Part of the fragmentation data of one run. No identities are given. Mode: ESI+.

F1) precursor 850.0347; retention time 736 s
175.9896:5.9|245.9392:7.0|247.9333:5.9|
297.9322:7.4|340.9228:7.8|431.9481:7.0|
523.9595:10.8|543.9596:7.6|563.9597:8.9|
622.0682:6.3|638.7299:6.8|672.2887:6.8|
675.9844:14.8|795.0787:6.1|808.0013:100.0|
808.9898:29.4|809.9983:6.3|850.0334:39.5

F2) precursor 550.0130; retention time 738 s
115.9596:11.8|133.9684:8.8|209.0277:4.6|
233.0808:16.9|234.0824:5.4|337.1017:100.0|
338.1058:39.6|339.1068:4.9|343.1133:4.2|
348.1960:4.8|395.0759:4.2|407.7450:4.6|
526.9945:35.0|527.4960:9.9|538.0018:4.6|
538.5104:5.4

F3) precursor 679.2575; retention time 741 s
149.0563:5.1|264.9883:6.9|337.1062:64.6|
338.1117:24.2|365.0313:4.9|365.0880:4.9|
365.1325:100.0|366.1450:15.6|369.2938:4.6|
375.7942:4.8|407.0404:4.4|438.7989:6.0|
462.4657:5.7|462.9540:4.6|480.9034:4.6|
495.0765:4.9|624.7577:4.4|652.8555:4.8

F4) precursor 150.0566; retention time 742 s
105.0333:100.0|126.9675:10.8|128.0158:4.4|
131.9532:5.4|144.9790:5.8|146.0323:4.4

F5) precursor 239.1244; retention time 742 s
95.0789:7.1|99.0418:12.3|105.0340:84.0|
117.0919:8.3|118.9999:7.1|119.0855:8.0|
133.0824:8.9|151.9025:9.8|163.0751:100.0|
168.9882:6.5|173.0181:9.5|177.0114:8.9|
184.9005:6.8|193.9335:7.1|211.9377:21.5|
212.9841:12.0|216.9173:18.2|234.9867:7.1

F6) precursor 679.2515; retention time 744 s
163.0732:5.2|241.1469:4.6|337.1014:54.8|
338.1084:14.0|365.1347:100.0|366.1409:33.1|
452.0576:4.4|486.0657:4.4|607.3735:4.4|
607.6752:4.0|613.6194:4.7

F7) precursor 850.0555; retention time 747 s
233.9859:6.6|279.8653:6.9|322.0491:5.0|
372.0434:5.8|431.9547:8.6|462.0044:5.5|
462.1425:6.3|478.5034:5.8|543.9444:7.9|
563.9389:7.9|564.9929:6.0|595.0025:5.3|
603.9222:5.1|675.9642:6.4|807.9288:5.1|
808.0057:100.0|808.9976:14.1|850.0464:31.9

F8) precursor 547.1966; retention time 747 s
133.9716:5.1|233.0751:11.4|337.1046:100.0|
338.1152:9.6|526.9932:10.6

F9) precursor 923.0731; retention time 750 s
229.9212:10.4|247.9318:21.9|250.9111:11.7|
299.9279:6.8|319.9337:12.5|320.9169:8.1|
321.9296:29.1|341.9351:7.0|433.9449:7.5|
453.9513:14.4|545.9576:9.9|563.9688:8.0|
565.9614:33.4|657.9727:10.6|677.9760:61.3|
678.9742:11.3|789.9907:100.0|790.9894:14.6

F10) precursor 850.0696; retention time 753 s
106.0375:4.6|210.9167:4.7|245.9408:6.0|
246.9184:6.8|319.9335:15.0|337.1090:4.7|
453.7503:5.5|554.7388:6.0|563.9670:4.6|
588.1161:5.3|635.9902:5.6|675.9454:4.7|
675.9933:9.5|676.9786:7.2|696.0029:6.2|
726.8869:4.9|807.9977:100.0|809.0043:26.6

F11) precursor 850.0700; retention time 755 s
246.9174:7.0|248.9938:4.1|376.8626:4.1|
391.9330:6.4|403.9727:4.4|416.0406:4.3|
451.9604:4.1|563.9656:10.7|633.3571:4.4|
635.9728:4.3|660.0257:4.6|675.9817:17.1|
694.0099:5.0|808.0006:100.0|809.0023:30.3

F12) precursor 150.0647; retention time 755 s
78.0419:4.7|84.0132:7.9|87.9912:6.1|
104.0096:7.3|105.0337:100.0|106.0358:16.4|
121.9648:9.1|128.0190:7.6|131.9290:5.0|
132.0031:14.0|150.0635:72.5

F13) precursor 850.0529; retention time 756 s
129.0536:6.3|175.9898:6.0|212.9106:6.7|
234.9604:10.0|247.9359:6.5|248.9505:5.8|
276.9732:6.0|340.9294:6.3|563.9629:8.5|
579.0648:5.8|616.1711:6.5|637.0928:6.3|
655.9869:9.2|675.9791:12.7|807.8988:6.2|
808.0016:100.0|809.0010:37.1|850.0502:48.9

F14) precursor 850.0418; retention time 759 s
258.9649:4.1|319.9256:7.1|437.9504:4.0|
544.8995:4.4|632.7990:4.3|653.8851:4.3|
675.9743:14.4|676.9833:5.3|695.9855:7.2|
787.0803:4.0|808.0005:100.0|809.0112:15.7|
810.0060:6.1|825.0162:4.3|850.0407:29.9

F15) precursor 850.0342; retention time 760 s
175.9901:7.3|524.9613:4.1|675.9755:8.6|
696.1941:4.9|807.8417:6.1|807.9994:100.0|
809.0066:16.9|850.0457:26.8

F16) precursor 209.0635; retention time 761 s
74.9401:6.5|105.0326:53.7|106.0395:7.0|
131.0658:5.3|143.9998:7.9|149.0275:5.3|
149.0600:100.0|168.9906:6.5|176.9857:6.5

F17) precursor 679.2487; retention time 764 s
337.1040:38.2|338.1073:12.7|365.1353:100.0|
366.1422:11.5

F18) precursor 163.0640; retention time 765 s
77.0360:17.4|95.0486:14.9|105.0324:100.0|
108.9535:14.4|132.9728:11.3|138.9818:10.3|
139.9855:8.7|149.0531:11.3

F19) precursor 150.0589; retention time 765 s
89.0590:11.0|96.0521:10.3|105.0340:100.0|
106.0390:9.3|108.9618:7.7|128.0207:11.3|
130.9756:12.0|132.0088:13.3|139.9225:11.7

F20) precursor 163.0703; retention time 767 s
99.0291:9.6|105.0339:100.0|106.0371:10.5|
117.9786:16.9|128.9367:11.2|139.9794:8.0|
145.9420:6.4

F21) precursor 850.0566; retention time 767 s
212.9142:5.8|245.9447:5.4|296.9239:5.7|
299.9284:5.4|543.9568:12.8|563.9636:5.7|
624.3911:4.4|655.9816:8.0|675.9800:15.2|
676.9791:4.8|801.7617:4.1|807.9286:9.7|
808.0006:100.0|809.0032:13.7|809.9968:5.4|
850.0475:29.9

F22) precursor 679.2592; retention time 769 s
183.0443:4.6|333.1584:4.1|337.1031:41.3|
338.1020:19.5|339.1045:4.6|363.7864:4.1|
365.0911:7.4|365.1363:100.0|366.1372:31.0|
367.1208:5.0|467.0203:5.8|471.0993:4.3|
486.2781:6.0|556.9225:5.8|559.8802:4.5|
637.5428:5.1

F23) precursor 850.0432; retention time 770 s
233.0731:6.6|244.9353:8.8|254.9571:6.8|
299.9462:5.5|319.9282:6.4|408.8445:8.4|
431.9465:9.1|463.6525:5.3|583.9653:7.5|
613.4645:7.1|675.9764:21.9|696.9013:5.3|
803.2115:6.2|807.9113:10.6|807.9987:100.0|
808.9977:22.1|810.0497:9.1|850.0455:47.0

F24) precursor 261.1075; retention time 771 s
95.0151:3.6|115.9627:5.8|118.9183:5.6|
118.9411:2.9|149.0087:3.1|164.9301:3.6|
185.0126:3.2|186.9951:4.0|197.0142:5.8|
216.9948:5.4|220.2176:3.2|223.0637:5.6|
231.9216:4.3|238.9754:5.8|242.8518:5.0|
249.8602:4.0|258.9048:4.9|261.1080:100.0

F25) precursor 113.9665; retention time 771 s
90.9469:64.5|97.0631:6.8|100.9406:8.9|
108.9597:21.9|113.9627:100.0

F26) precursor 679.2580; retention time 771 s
163.0733:4.6|171.0024:5.3|298.9226:4.4|
337.1024:62.7|338.1115:17.1|338.2417:5.5|
364.0581:4.1|365.1349:100.0|366.1416:19.8|
367.1463:5.6|440.7818:5.8|446.8984:5.1|
465.0299:4.4|568.1099:5.8|637.5315:5.5|
668.6810:4.4

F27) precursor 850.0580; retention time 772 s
175.9869:9.4|185.9445:6.1|245.9353:7.8|
337.1146:6.4|426.7532:5.3|431.9476:6.7|
451.9444:6.6|471.5360:4.9|523.9607:4.4|
524.9694:4.9|563.9748:6.0|574.9286:5.6|
655.9714:6.0|675.9707:4.2|693.9982:6.0|
807.9983:100.0|808.9992:25.7|850.0670:22.6

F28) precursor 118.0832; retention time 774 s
80.0137:13.7|110.9602:6.7|116.0092:8.2|
118.0872:100.0

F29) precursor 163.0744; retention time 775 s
105.0328:17.9|106.0357:11.4|163.0749:100.0

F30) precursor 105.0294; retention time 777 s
77.0353:4.7|80.9910:4.3|95.0510:11.1|
105.0332:100.0

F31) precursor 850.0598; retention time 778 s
241.9503:5.6|245.9346:7.0|299.9307:5.9|
380.0026:5.4|431.9477:9.9|454.9634:7.2|
490.9672:5.9|523.9556:8.5|563.9585:9.0|
586.7616:5.4|675.9727:15.3|676.9891:8.8|
807.8313:11.2|807.9954:100.0|809.0073:38.5|
809.9992:9.9|845.7617:5.4|850.0542:28.1

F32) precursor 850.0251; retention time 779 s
233.0821:4.4|245.9322:9.0|357.9512:5.0|
365.0512:4.9|386.8114:4.1|431.9654:4.4|
451.9594:7.8|469.5317:4.6|665.6120:4.3|
675.9834:7.5|702.6530:4.1|709.6304:4.4|
808.0003:100.0|808.9966:11.9

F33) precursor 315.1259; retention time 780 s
105.0340:10.2|149.0592:100.0|150.0629:11.6

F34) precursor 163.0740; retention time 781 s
95.0490:11.0|105.0360:46.6|106.0364:7.0|
117.9812:7.5|139.0475:6.1|139.9823:4.7|
143.9736:5.8|163.0767:100.0

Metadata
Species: Homo sapiens
Mass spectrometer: maXis
Preparation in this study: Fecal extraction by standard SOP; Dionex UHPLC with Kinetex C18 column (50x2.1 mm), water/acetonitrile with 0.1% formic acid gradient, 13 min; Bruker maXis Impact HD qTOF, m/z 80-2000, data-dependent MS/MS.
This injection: material: feces
Project: Danone fermentation study
